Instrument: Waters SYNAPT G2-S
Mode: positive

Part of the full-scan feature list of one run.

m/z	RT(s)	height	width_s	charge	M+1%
985.909	792	1.0e4	6	-	-
1181.707	792	1.0e4	6	-	-
982.166	792	9.4e3	7	-	-
984.850	792	9.1e3	7	-	-
1036.632	793	3.7e4	7	-	-
1036.905	793	2.9e4	6	-	-
1040.010	793	2.0e4	6	-	-
1039.733	793	1.8e4	6	-	-
1170.458	793	1.5e4	6	-	-
1101.549	794	4.3e4	6	-	-
982.216	794	2.5e4	5	-	-
1101.660	794	2.4e4	5	-	-
1036.684	794	2.2e4	7	-	-
1097.666	794	1.9e4	6	-	-
936.517	794	1.6e4	3	-	-
1100.719	794	1.3e4	7	-	-
985.214	794	1.1e4	5	-	-
1166.013	794	1.1e4	7	2	133
1166.201	794	9.9e3	7	-	-
